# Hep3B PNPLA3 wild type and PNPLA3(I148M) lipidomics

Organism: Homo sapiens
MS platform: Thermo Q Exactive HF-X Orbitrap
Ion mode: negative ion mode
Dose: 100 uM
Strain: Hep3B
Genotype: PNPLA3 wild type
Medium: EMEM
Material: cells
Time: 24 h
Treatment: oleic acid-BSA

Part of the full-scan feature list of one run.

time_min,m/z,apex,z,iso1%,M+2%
15.91,818.6282,1.4e5,1,77,-
15.91,1198.8058,1.3e5,1,77,-
15.91,1189.7660,1.0e5,1,72,-
15.91,367.2642,9.6e4,-,-,-
15.91,928.6260,9.0e4,1,70,-
15.91,777.5479,4.6e4,-,-,-
15.92,426.4033,4.0e4,-,-,-
15.92,1108.6348,3.9e4,-,-,-
15.92,229.1441,3.9e4,-,-,-
15.93,1222.8045,1.2e5,1,93,-
15.93,329.2333,4.5e4,-,-,-
15.93,786.5298,4.0e4,-,-,-
15.95,831.6061,4.8e4,-,-,-
15.95,326.1876,4.3e4,-,-,-
15.97,871.6259,2.3e5,-,-,-
15.97,916.6023,1.3e5,1,59,-
15.97,889.6638,5.2e4,-,-,-
15.97,315.2538,4.1e4,-,-,-
15.98,961.6189,1.1e5,1,62,-
15.98,821.6310,8.4e4,1,49,65
15.98,1644.3359,5.6e4,1,116,-
15.98,1097.5910,4.8e4,-,-,-
15.98,855.6624,4.4e4,-,-,-
15.98,688.9564,4.3e4,-,-,-
16.00,884.6952,2.2e5,1,45,12
16.00,868.6445,1.7e5,1,52,-
16.00,858.6290,1.4e5,-,-,-
16.00,839.6199,8.4e4,-,-,-
16.00,773.6435,8.1e4,1,40,-
16.00,1029.6048,6.8e4,1,73,-
16.00,826.6328,6.6e4,-,-,-
16.00,1163.7508,6.3e4,1,77,-
16.00,983.6133,5.4e4,-,-,-
16.00,1076.8877,4.9e4,-,-,-
16.00,812.5451,4.7e4,-,-,-
16.00,716.6168,4.6e4,-,-,-
16.00,892.6037,4.2e4,-,-,-
16.00,265.1478,3.9e4,-,-,-
16.01,967.6350,2.6e5,1,60,-
16.01,874.6301,1.6e5,1,55,-
16.01,951.6750,4.6e4,-,-,-
16.01,807.5947,4.0e4,-,-,-
16.01,832.1018,3.9e4,-,-,-
16.03,954.6424,8.4e4,1,71,-
16.03,831.7314,6.1e4,-,-,-
16.03,917.6958,4.5e4,-,-,-
16.03,742.5742,4.1e4,-,-,-
16.04,883.6915,3.6e5,-,-,-
16.04,894.6594,1.2e5,1,63,-
16.04,1035.6227,1.1e5,1,64,-
16.04,640.5893,9.8e4,-,-,-
16.04,831.7532,7.8e4,-,-,-
16.04,1103.6098,6.7e4,1,52,-
16.04,214.4785,6.7e4,-,-,-
16.04,708.5769,6.5e4,1,36,-
16.04,934.5769,4.4e4,-,-,-
16.04,872.5645,3.9e4,-,-,-
16.05,918.6223,6.5e4,1,59,-
16.05,783.6159,5.2e4,-,-,-
16.05,1171.5978,4.7e4,-,-,-
16.05,723.4977,4.2e4,-,-,-
16.07,710.6284,3.3e5,1,54,11
16.07,818.5914,9.1e4,-,-,-
16.07,407.1687,6.5e4,-,-,-
16.08,657.4745,9.7e4,-,-,-
16.08,664.6239,4.9e4,-,-,-
16.08,836.6284,4.4e4,-,-,-
16.10,834.6223,2.8e5,-,-,-
16.10,936.6711,1.2e5,1,50,-
16.10,945.6394,6.6e4,-,-,-
16.10,904.6556,4.3e4,-,-,-
16.10,902.6572,4.0e4,-,-,-
16.10,744.5540,4.0e4,-,-,-
16.12,786.6025,6.5e4,1,54,-
16.12,713.5372,5.2e4,-,-,-
16.12,819.5945,4.8e4,-,-,-
16.12,916.6316,4.4e4,-,-,-
16.13,668.5760,2.7e5,1,51,34
16.13,1451.8593,2.5e5,1,86,45
16.13,632.5988,2.2e5,1,41,-
16.13,1338.8704,9.6e4,1,48,-
16.13,1055.7322,7.2e4,-,-,-
16.13,595.3250,4.4e4,-,-,-
16.14,695.5951,2.4e5,1,46,-
16.14,1004.7251,1.6e5,1,55,-
16.14,792.5826,1.5e5,1,63,28
16.14,835.6266,1.5e5,-,-,-
16.14,685.5058,7.4e4,-,-,-
16.14,742.6322,6.7e4,-,-,-
16.14,674.4844,5.4e4,-,-,-
16.14,1519.8450,4.5e4,-,-,-
16.16,776.6024,2.4e5,1,36,-
16.16,922.6606,2.1e5,1,60,21
16.16,658.4778,4.1e4,-,-,-
16.17,890.5886,2.1e5,1,60,28
16.17,708.6151,1.4e5,1,65,-
16.17,662.6093,9.1e4,1,38,-
16.17,958.5756,6.5e4,1,60,-
16.17,808.6668,6.1e4,1,68,-
16.17,1150.7837,5.9e4,1,60,-
16.17,952.5604,4.6e4,-,-,-
16.19,1264.7745,7.8e4,1,62,-
16.19,1044.8567,4.4e4,-,-,-
16.20,912.6694,6.8e4,-,-,-
16.20,660.5938,5.9e4,-,-,-
16.22,1337.8646,9.9e4,-,-,-
16.22,752.6029,8.8e4,1,51,-
16.22,684.6154,7.1e4,1,38,-
16.22,1274.7952,7.0e4,1,70,-
16.22,1056.7361,5.5e4,-,-,-
16.22,629.4428,5.1e4,-,-,-
16.23,773.5889,2.6e5,-,-,-
16.23,1510.9341,5.4e4,1,62,-
16.25,692.6199,1.8e5,1,43,-
16.25,764.6027,1.6e5,1,40,-
16.25,696.6156,8.9e4,1,54,-
16.25,303.9134,4.3e4,-,-,-
16.26,760.6092,2.0e5,1,57,-
16.26,846.6150,7.9e4,-,-,-
16.26,1307.8575,6.7e4,1,71,39
16.26,840.5735,5.8e4,1,50,-
16.28,778.6394,9.9e4,-,-,-
16.28,314.1122,4.8e4,-,-,-
16.29,708.5773,4.0e4,-,-,-
16.31,927.6744,2.4e5,1,41,16
16.31,868.6890,8.1e4,1,66,-
16.31,719.5861,7.9e4,-,-,-
16.31,1063.6488,4.1e4,1,56,-
16.32,704.6204,2.3e5,1,58,11
16.32,747.6178,1.4e5,1,33,-
16.32,987.6337,9.3e4,1,57,-
16.32,799.6664,6.9e4,1,73,-
16.32,606.5832,6.0e4,-,-,-
16.32,857.5784,4.6e4,-,-,-
16.32,874.6647,4.1e4,1,79,-
16.34,797.6553,2.8e5,-,-,-
16.34,993.6506,2.2e5,-,-,-
16.34,772.6081,1.6e5,1,58,-
16.34,642.5598,9.9e4,1,39,30
16.34,995.6613,8.0e4,1,38,-
16.34,669.5795,6.8e4,1,39,-
16.34,1129.6242,5.5e4,1,75,45
16.34,640.5901,4.6e4,-,-,-
16.35,894.6188,9.7e4,1,57,-
16.35,710.6257,6.0e4,-,-,-
16.35,857.7727,4.7e4,-,-,-
16.35,971.6556,4.7e4,-,-,-
16.37,1034.7366,2.5e5,1,57,24
16.38,214.4790,5.3e4,-,-,-
16.38,634.5782,4.0e4,-,-,-
16.40,1051.8267,9.5e4,1,63,32
16.40,734.5926,4.5e4,-,-,-
16.41,850.6334,1.5e5,1,52,-
16.43,983.8407,1.2e5,1,60,21
16.43,1221.8201,7.7e4,1,69,-
16.43,666.6039,5.8e4,1,40,-
16.44,812.6199,8.4e4,-,-,-
16.46,1134.7860,2.5e5,1,59,35
16.46,1170.7651,1.3e5,1,67,70
16.46,481.3322,1.2e5,1,37,-
16.46,1384.7535,1.0e5,1,53,-
16.46,831.6046,8.4e4,-,-,-
16.46,528.4696,8.0e4,-,-,-
16.46,1264.7520,6.1e4,1,91,-
16.46,541.4831,4.4e4,-,-,-
16.46,315.2540,4.0e4,-,-,-
16.47,1316.7671,2.1e5,1,70,33
16.47,555.4983,1.4e5,-,-,-
16.47,221.1544,7.0e4,-,-,-
16.47,885.7068,6.2e4,1,57,-
16.47,1197.7841,5.7e4,-,-,-
16.47,1310.7477,5.5e4,1,70,-
16.47,939.6801,5.3e4,-,-,-
16.47,1332.7371,4.2e4,-,-,-
16.47,248.8889,4.1e4,-,-,-
16.47,440.4190,3.9e4,-,-,-
16.49,737.5774,1.2e5,-,-,-
16.49,693.5695,1.0e5,1,57,-
16.49,368.9615,7.2e4,-,-,-
16.49,611.5618,6.2e4,-,-,-
16.49,500.4386,5.8e4,-,-,-
16.49,248.9450,5.3e4,-,-,-
16.50,710.6506,7.5e4,-,-,-
16.50,646.6142,6.1e4,-,-,-
16.50,682.5923,5.9e4,-,-,-
16.50,587.4718,4.3e4,-,-,-
16.50,566.5599,4.0e4,-,-,-
16.52,910.6592,1.3e5,1,62,-
16.52,457.3886,4.3e4,-,-,-
16.54,874.7007,1.6e5,1,55,-
16.54,668.5767,1.3e5,1,55,41
16.54,632.5986,1.3e5,1,54,-
16.54,695.5960,9.7e4,1,38,-
16.54,835.6822,6.1e4,-,-,-
16.54,792.5822,4.7e4,-,-,-
16.55,1291.8618,8.1e4,1,67,37
16.57,711.5595,4.5e4,-,-,-
16.60,730.5766,1.6e5,1,41,19
16.61,824.6183,1.8e5,1,52,16
16.61,776.6033,4.3e4,-,-,-
